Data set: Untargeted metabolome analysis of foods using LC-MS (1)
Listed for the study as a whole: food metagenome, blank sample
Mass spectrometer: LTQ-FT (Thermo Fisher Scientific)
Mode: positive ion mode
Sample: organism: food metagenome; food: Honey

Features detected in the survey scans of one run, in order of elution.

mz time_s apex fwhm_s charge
761.469 6200 6.7e3 73 -
663.455 6200 4.2e3 33 -
394.244 6200 4.0e3 10 -
1148.337 6202 8.0e3 23 -
821.503 6202 7.0e3 28 -
996.598 6202 5.6e3 27 -
378.251 6202 4.7e3 34 -
923.579 6202 4.1e3 37 -
776.482 6204 8.3e3 32 -
561.192 6204 7.8e3 23 -
922.560 6204 7.1e3 24 -
686.534 6204 6.4e3 22 -
774.488 6204 6.4e3 16 -
628.390 6204 6.3e3 14 -
677.022 6206 6.3e3 18 -
1127.638 6206 5.6e3 19 -
1013.308 6206 4.7e3 32 -
738.575 6206 3.9e3 33 -
1235.363 6208 1.2e4 51 -
964.818 6208 1.0e4 36 -
1147.327 6208 9.1e3 29 -
717.440 6208 6.9e3 23 -
850.244 6208 6.2e3 20 -
745.580 6208 5.2e3 16 -
878.559 6210 6.3e3 16 -
907.721 6210 6.2e3 19 -
410.238 6210 5.6e3 109 -
656.529 6212 1.3e4 95 -
909.556 6213 6.9e3 62 -
270.279 6213 4.9e3 9 -
1149.328 6215 5.9e3 33 -
674.484 6215 4.8e3 7 -
744.468 6215 4.7e3 23 -
761.478 6217 6.5e3 19 -
686.546 6217 6.4e3 24 -
642.404 6217 5.1e3 72 -
1090.328 6217 3.9e3 18 -
748.639 6218 8.2e3 45 -
628.501 6218 4.8e3 13 -
454.284 6220 9.4e3 162 -
758.595 6220 5.8e3 22 -
1309.374 6220 5.1e3 20 -
584.472 6220 4.5e3 23 -
480.490 6220 4.3e3 36 -
708.441 6220 4.1e3 20 -
938.858 6220 4.0e3 18 -
834.523 6222 6.6e3 7 -
1221.368 6222 6.3e3 10 -
922.570 6222 6.0e3 64 -
542.314 6222 5.3e3 39 -
540.307 6222 4.6e3 18 -
1234.369 6223 1.1e4 57 -
1146.323 6223 7.6e3 33 -
747.087 6223 6.4e3 31 -
431.251 6223 4.8e3 31 -
519.208 6223 4.6e3 25 -
876.673 6225 2.1e4 75 1
746.473 6225 6.9e3 73 -
818.514 6225 6.4e3 98 -
560.757 6225 4.5e3 20 -
1072.300 6225 4.4e3 10 -
612.509 6227 8.2e3 118 -
701.573 6227 5.1e3 32 -
846.075 6228 5.4e3 11 -
996.614 6228 4.3e3 12 -
1234.356 6230 1.1e4 35 -
953.860 6230 8.0e3 17 -
908.727 6230 5.5e3 25 -
802.631 6231 7.1e3 64 -
878.556 6231 6.8e3 12 -
378.285 6231 5.9e3 133 -
730.576 6231 5.2e3 7 -
747.080 6233 6.5e3 13 -
898.675 6233 4.8e3 14 -
613.509 6233 4.0e3 24 -
1035.759 6235 9.1e3 15 1
374.255 6235 4.3e3 20 -
538.432 6237 3.7e4 18 1
577.443 6237 2.9e4 18 1
545.345 6237 1.9e4 18 1
345.337 6237 1.3e4 18 -
952.592 6237 9.7e3 15 -
1163.346 6238 1.1e4 57 -
790.497 6238 9.1e3 148 1
560.322 6238 8.0e3 50 -
1222.349 6238 6.3e3 20 -
502.192 6238 4.9e3 14 -
613.787 6242 1.1e4 44 -
834.517 6242 7.9e3 25 1
920.670 6242 6.0e3 17 -
1086.308 6242 5.3e3 17 -
519.211 6242 4.0e3 12 -
616.355 6242 3.9e3 17 -
760.576 6243 8.2e3 13 -
953.587 6243 5.4e3 21 -
1309.376 6243 5.2e3 10 -
774.602 6243 4.1e3 31 -
688.431 6243 4.0e3 12 -
1120.609 6245 6.5e3 22 -
378.249 6245 4.1e3 67 -
520.434 6247 9.6e3 13 -
1014.306 6247 7.3e3 85 -
686.431 6247 7.3e3 120 -
717.451 6247 6.7e3 8 -
761.465 6247 6.4e3 23 -
521.444 6247 4.5e3 13 -
744.461 6247 4.4e3 33 -
937.864 6247 4.4e3 13 -
1074.334 6247 4.0e3 20 -
389.363 6248 1.1e4 15 -
453.375 6248 8.8e3 19 -
502.197 6248 5.1e3 18 -
1223.331 6248 4.7e3 19 -
520.713 6248 4.0e3 12 -
424.254 6250 7.1e3 154 -
730.573 6250 7.1e3 29 -
1127.631 6250 6.0e3 21 -
642.413 6250 5.1e3 35 -
864.269 6252 2.6e4 40 -
866.268 6252 1.9e4 37 1
694.497 6252 1.2e4 68 -
716.555 6252 1.1e4 19 -
907.709 6252 6.9e3 15 -
815.212 6252 4.4e3 21 -
850.252 6253 1.5e4 32 1
550.431 6253 1.0e4 18 -
730.456 6253 7.6e3 61 -
758.601 6253 7.2e3 30 -
747.085 6253 6.4e3 18 -
410.275 6253 5.4e3 73 -
1000.305 6253 4.0e3 11 -
555.387 6255 7.6e3 16 -
280.248 6257 1.1e4 135 -
520.346 6257 5.0e3 15 -
673.418 6257 4.2e3 14 -
865.270 6259 2.4e4 37 -
672.526 6259 1.1e4 20 1
561.194 6259 9.1e3 37 -
686.541 6259 8.3e3 51 -
562.072 6260 6.1e3 20 -
700.436 6260 5.8e3 23 -
616.355 6260 5.0e3 45 -
868.268 6260 4.4e3 22 -
558.313 6260 4.0e3 79 -
1120.596 6262 8.0e3 12 -
834.529 6262 6.9e3 20 -
1124.116 6262 5.1e3 9 -
642.406 6262 4.4e3 21 -
498.288 6262 4.3e3 28 -
628.501 6264 1.4e4 19 -
1237.362 6264 1.2e4 95 -
642.524 6264 8.6e3 18 -
1221.352 6264 6.5e3 42 -
708.462 6264 5.6e3 34 -
848.518 6266 1.1e4 62 -
1223.350 6266 5.3e3 32 -
584.376 6266 4.2e3 16 -
922.577 6266 4.1e3 13 -
1163.337 6268 1.3e4 28 -
642.516 6268 8.2e3 18 -
393.206 6268 7.6e3 18 -
761.475 6268 7.2e3 24 -
598.492 6270 7.6e3 37 -
909.563 6270 6.5e3 45 -
554.462 6270 6.4e3 16 -
612.369 6270 4.7e3 39 -
695.493 6270 4.5e3 17 -
360.151 6270 4.1e3 21 -
584.474 6272 1.0e4 20 -
1124.097 6272 6.9e3 16 -
1310.361 6272 6.6e3 14 1
360.275 6272 6.2e3 126 -
613.800 6275 1.2e4 15 -
748.637 6275 7.5e3 11 -
777.489 6275 4.3e3 20 -
256.263 6277 6.3e4 21 1
297.290 6277 1.7e4 17 -
614.737 6277 8.5e3 77 -
540.448 6277 7.7e3 14 -
677.019 6277 5.9e3 24 -
568.549 6279 2.8e4 18 1
1309.375 6279 6.3e3 34 -
761.465 6279 6.1e3 23 -
365.269 6279 4.9e3 9 -
1235.362 6281 1.5e4 92 -
952.586 6281 8.1e3 21 -
998.285 6281 5.4e3 51 -
1015.310 6281 4.8e3 19 -
695.500 6281 4.2e3 10 -
658.411 6281 4.0e3 24 -
1013.306 6282 9.0e3 56 -
774.486 6284 8.3e3 75 -
967.419 6284 6.1e3 31 -
496.420 6284 5.6e3 19 -
628.394 6284 5.6e3 28 -
730.570 6284 4.7e3 23 -
1234.361 6286 1.5e4 45 -
714.574 6286 8.8e3 118 -
568.480 6286 7.1e3 30 1
1310.386 6286 7.0e3 48 -
